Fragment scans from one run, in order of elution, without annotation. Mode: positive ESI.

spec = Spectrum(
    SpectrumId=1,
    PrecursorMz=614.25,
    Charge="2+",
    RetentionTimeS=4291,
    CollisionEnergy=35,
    peaks={253.19: 287, 360.81: 266, 365.44: 355, 381.31: 760, 383.33: 422, 441.21: 336, 442.23: 489, 448.78: 343, 526.28: 507, 527.39: 344, 552.56: 627, 553.38: 584, 568.35: 608, 569.08: 319, 595.41: 617, 596.48: 482, 597.51: 1000, 1002.19: 291}
)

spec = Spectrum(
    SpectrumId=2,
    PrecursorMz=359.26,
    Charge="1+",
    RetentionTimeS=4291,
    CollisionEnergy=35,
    peaks={147.28: 50, 155.03: 25, 194.06: 26, 197.07: 29, 219.14: 27, 245.29: 26, 251.31: 123, 268.88: 108, 271.08: 54, 277.67: 185, 284.95: 37, 297.43: 36, 298.59: 30, 309.28: 34, 323.29: 127, 332.18: 30, 341.19: 1000, 349.99: 47}
)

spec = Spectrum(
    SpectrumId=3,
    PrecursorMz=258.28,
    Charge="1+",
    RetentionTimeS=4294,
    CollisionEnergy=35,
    peaks={230.08: 25, 240.26: 1000}
)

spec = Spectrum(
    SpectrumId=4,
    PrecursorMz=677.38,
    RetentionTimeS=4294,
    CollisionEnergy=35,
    peaks={274.25: 271, 335.20: 380, 346.40: 251, 400.94: 257, 425.74: 252, 475.16: 314, 485.43: 598, 497.28: 505, 501.38: 279, 510.32: 251, 521.43: 385, 540.32: 319, 563.56: 298, 570.41: 706, 615.37: 437, 635.79: 299, 641.23: 510, 659.47: 1000}
)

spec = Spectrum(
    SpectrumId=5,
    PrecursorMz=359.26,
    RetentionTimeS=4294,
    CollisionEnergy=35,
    peaks={122.97: 40, 171.12: 26, 197.06: 65, 210.95: 31, 251.23: 59, 256.35: 27, 265.25: 49, 271.26: 42, 277.85: 151, 285.15: 27, 298.51: 40, 313.23: 53, 317.79: 50, 323.18: 158, 326.97: 33, 328.19: 29, 336.41: 62, 341.19: 1000}
)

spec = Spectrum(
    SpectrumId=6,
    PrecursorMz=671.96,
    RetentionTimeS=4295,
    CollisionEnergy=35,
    peaks={295.18: 394, 311.19: 253, 335.08: 191, 339.28: 213, 427.33: 323, 453.64: 253, 498.33: 240, 563.08: 238, 577.26: 220, 591.34: 244, 611.15: 810, 625.76: 599, 632.66: 324, 640.80: 316, 642.29: 183, 653.14: 1000, 654.19: 771, 672.00: 377}
)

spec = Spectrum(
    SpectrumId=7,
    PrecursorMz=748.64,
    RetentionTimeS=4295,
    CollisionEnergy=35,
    peaks={275.25: 225, 437.03: 302, 439.59: 362, 489.47: 260, 493.56: 370, 539.65: 342, 567.04: 377, 574.33: 221, 586.86: 675, 616.02: 395, 688.59: 411, 700.72: 270, 711.94: 244, 713.15: 247, 726.30: 482, 730.41: 1000, 732.90: 231, 738.30: 305}
)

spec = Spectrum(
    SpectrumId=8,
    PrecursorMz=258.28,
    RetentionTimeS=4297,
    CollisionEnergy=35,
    peaks={230.14: 34, 240.22: 1000}
)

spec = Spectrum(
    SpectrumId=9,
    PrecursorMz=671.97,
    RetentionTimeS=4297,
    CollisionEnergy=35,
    peaks={235.18: 555, 345.23: 584, 355.15: 649, 371.28: 563, 455.61: 1000, 469.16: 623, 485.10: 639, 491.50: 683, 498.34: 964, 499.31: 496, 541.48: 618, 542.29: 828, 613.25: 750, 625.01: 506, 653.43: 522, 654.19: 551, 655.33: 545, 663.21: 891}
)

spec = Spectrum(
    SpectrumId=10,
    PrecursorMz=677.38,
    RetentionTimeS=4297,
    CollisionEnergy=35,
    peaks={255.23: 355, 328.51: 432, 369.26: 661, 431.03: 585, 459.25: 258, 487.61: 556, 505.37: 621, 514.44: 523, 557.38: 570, 577.08: 258, 590.98: 584, 603.38: 317, 604.30: 475, 617.58: 629, 619.67: 327, 655.11: 640, 658.87: 595, 661.28: 1000}
)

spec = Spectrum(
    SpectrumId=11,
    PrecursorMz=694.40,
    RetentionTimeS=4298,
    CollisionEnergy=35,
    peaks={353.21: 147, 354.52: 94, 363.11: 98, 497.45: 205, 539.35: 111, 606.98: 162, 629.94: 324, 631.11: 109, 634.70: 196, 639.03: 264, 652.85: 409, 658.42: 111, 659.48: 241, 665.99: 314, 666.79: 323, 675.45: 195, 676.31: 1000, 677.15: 101}
)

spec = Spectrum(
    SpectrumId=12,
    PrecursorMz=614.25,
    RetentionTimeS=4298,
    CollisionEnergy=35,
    peaks={264.94: 453, 279.32: 339, 319.36: 348, 327.28: 360, 367.34: 614, 397.14: 444, 434.15: 1000, 441.57: 513, 456.40: 720, 487.77: 341, 527.37: 359, 529.94: 551, 540.46: 368, 556.79: 473, 567.74: 699, 595.46: 820, 596.19: 750, 597.30: 476}
)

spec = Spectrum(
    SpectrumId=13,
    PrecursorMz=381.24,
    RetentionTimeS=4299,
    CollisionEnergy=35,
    peaks={267.25: 22, 293.32: 64, 321.31: 30, 337.45: 29, 363.27: 1000, 364.34: 30, 371.95: 24}
)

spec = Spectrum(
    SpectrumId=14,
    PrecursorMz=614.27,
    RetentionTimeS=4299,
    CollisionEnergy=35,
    peaks={383.31: 137, 387.14: 132, 396.16: 140, 466.42: 240, 496.17: 134, 498.86: 154, 515.21: 333, 554.20: 197, 555.27: 425, 556.27: 193, 560.91: 202, 569.76: 227, 578.10: 265, 581.97: 241, 593.57: 185, 595.97: 1000, 596.83: 139, 602.38: 246}
)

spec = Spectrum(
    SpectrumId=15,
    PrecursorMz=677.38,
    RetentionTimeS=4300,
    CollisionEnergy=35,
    peaks={211.05: 421, 262.93: 365, 271.21: 394, 354.91: 449, 363.29: 400, 405.28: 528, 419.28: 358, 489.39: 491, 539.32: 416, 601.34: 473, 603.32: 886, 617.55: 883, 618.65: 740, 628.37: 716, 633.96: 863, 641.63: 586, 645.59: 1000, 659.26: 763}
)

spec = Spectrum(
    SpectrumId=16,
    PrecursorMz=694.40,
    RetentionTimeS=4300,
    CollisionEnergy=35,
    peaks={270.23: 251, 329.39: 237, 349.40: 587, 353.34: 310, 386.64: 264, 441.27: 221, 450.22: 752, 485.42: 296, 497.27: 582, 594.14: 192, 614.44: 209, 623.00: 292, 635.88: 394, 642.43: 788, 668.89: 174, 676.57: 1000, 677.38: 646, 686.31: 310}
)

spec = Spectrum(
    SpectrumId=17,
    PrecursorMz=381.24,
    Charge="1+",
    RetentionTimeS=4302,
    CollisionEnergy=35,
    peaks={223.13: 31, 293.09: 29, 307.15: 30, 308.57: 33, 321.24: 40, 323.23: 43, 363.23: 1000, 364.25: 25}
)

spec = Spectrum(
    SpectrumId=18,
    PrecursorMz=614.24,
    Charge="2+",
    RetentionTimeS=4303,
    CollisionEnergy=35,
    peaks={258.92: 256, 381.06: 256, 442.34: 396, 448.47: 253, 459.30: 243, 469.19: 521, 470.23: 330, 524.15: 704, 555.47: 377, 558.88: 579, 567.47: 764, 578.33: 333, 583.64: 316, 590.94: 527, 595.87: 757, 596.81: 272, 597.41: 1000, 613.86: 289}
)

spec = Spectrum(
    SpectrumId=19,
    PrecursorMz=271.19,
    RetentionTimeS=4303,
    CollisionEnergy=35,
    peaks={76.83: 25, 108.95: 34, 122.95: 54, 142.93: 66, 145.14: 31, 147.01: 47, 156.98: 88, 162.92: 30, 170.98: 27, 193.04: 85, 211.01: 54, 222.98: 32, 225.24: 29, 229.13: 35, 229.91: 48, 235.34: 56, 253.16: 1000, 262.23: 36}
)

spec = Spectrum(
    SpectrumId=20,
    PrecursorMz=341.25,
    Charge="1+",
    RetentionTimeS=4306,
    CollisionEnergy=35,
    peaks={307.17: 29, 325.25: 1000}
)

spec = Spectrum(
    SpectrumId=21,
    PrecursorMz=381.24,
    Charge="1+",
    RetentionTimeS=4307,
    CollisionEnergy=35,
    peaks={223.09: 24, 265.18: 26, 320.98: 40, 323.12: 40, 363.24: 1000}
)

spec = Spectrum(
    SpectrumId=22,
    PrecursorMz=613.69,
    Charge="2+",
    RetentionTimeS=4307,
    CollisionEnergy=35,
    peaks={221.33: 403, 235.29: 363, 265.31: 366, 379.21: 352, 383.34: 423, 395.27: 786, 455.06: 527, 468.12: 358, 480.33: 473, 481.34: 760, 538.45: 482, 539.75: 477, 554.44: 680, 567.84: 1000, 595.34: 377, 596.21: 951, 653.65: 473, 1154.64: 626}
)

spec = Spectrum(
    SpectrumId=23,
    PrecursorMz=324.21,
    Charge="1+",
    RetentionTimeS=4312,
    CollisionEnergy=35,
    peaks={212.06: 37, 268.13: 1000, 305.95: 21}
)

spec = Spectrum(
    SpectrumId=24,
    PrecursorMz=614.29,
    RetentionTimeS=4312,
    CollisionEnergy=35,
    peaks={211.22: 258, 253.05: 294, 281.44: 207, 337.12: 320, 378.08: 226, 415.26: 198, 418.33: 219, 434.25: 324, 489.60: 220, 579.38: 191, 582.47: 208, 583.81: 218, 587.82: 291, 595.60: 621, 596.28: 272, 597.16: 1000, 599.32: 300, 608.28: 704}
)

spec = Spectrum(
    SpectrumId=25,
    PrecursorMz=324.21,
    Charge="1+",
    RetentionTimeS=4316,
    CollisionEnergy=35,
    peaks={212.10: 33, 268.14: 1000}
)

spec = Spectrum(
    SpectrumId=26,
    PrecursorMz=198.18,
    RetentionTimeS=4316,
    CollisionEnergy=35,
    peaks={66.77: 171, 68.83: 560, 71.96: 188, 80.87: 588, 82.82: 1000, 85.89: 241, 92.84: 514, 94.98: 546, 96.89: 970, 99.91: 418, 106.98: 667, 109.02: 157, 111.01: 254, 113.97: 394, 121.01: 550, 124.88: 176, 127.94: 256, 180.06: 241}
)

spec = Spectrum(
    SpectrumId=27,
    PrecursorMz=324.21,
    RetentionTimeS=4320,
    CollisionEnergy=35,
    peaks={212.07: 37, 268.13: 1000}
)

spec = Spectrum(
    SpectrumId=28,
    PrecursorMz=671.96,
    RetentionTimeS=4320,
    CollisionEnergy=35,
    peaks={209.12: 158, 233.29: 171, 251.03: 115, 283.28: 163, 295.29: 122, 349.24: 130, 370.91: 319, 467.27: 220, 499.23: 164, 504.38: 252, 513.58: 135, 571.45: 215, 577.35: 121, 583.41: 122, 611.12: 108, 625.62: 581, 654.17: 1000, 655.49: 253}
)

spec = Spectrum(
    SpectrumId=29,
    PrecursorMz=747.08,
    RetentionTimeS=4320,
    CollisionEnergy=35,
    peaks={329.25: 397, 384.91: 361, 410.49: 414, 422.94: 504, 497.21: 416, 511.21: 593, 527.46: 399, 557.11: 300, 562.48: 414, 563.48: 479, 640.74: 416, 656.70: 1000, 672.26: 530, 688.54: 467, 702.21: 574, 710.91: 350, 728.29: 817, 730.09: 336}
)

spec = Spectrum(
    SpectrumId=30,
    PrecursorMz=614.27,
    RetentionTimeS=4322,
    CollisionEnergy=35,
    peaks={208.87: 451, 308.66: 367, 325.59: 429, 326.33: 411, 385.17: 746, 408.45: 605, 449.13: 636, 474.16: 424, 522.21: 464, 525.54: 377, 547.60: 397, 553.99: 530, 567.84: 591, 584.25: 400, 586.85: 397, 595.65: 1000, 596.49: 918, 597.41: 400}
)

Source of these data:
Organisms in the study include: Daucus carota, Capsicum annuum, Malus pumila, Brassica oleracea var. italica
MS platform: LTQ-FT (Thermo Fisher Scientific)
This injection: organism: Vitis sp.; tissue: flesh of fruit; isolate: KDRI2022_SE62_KP007
Project: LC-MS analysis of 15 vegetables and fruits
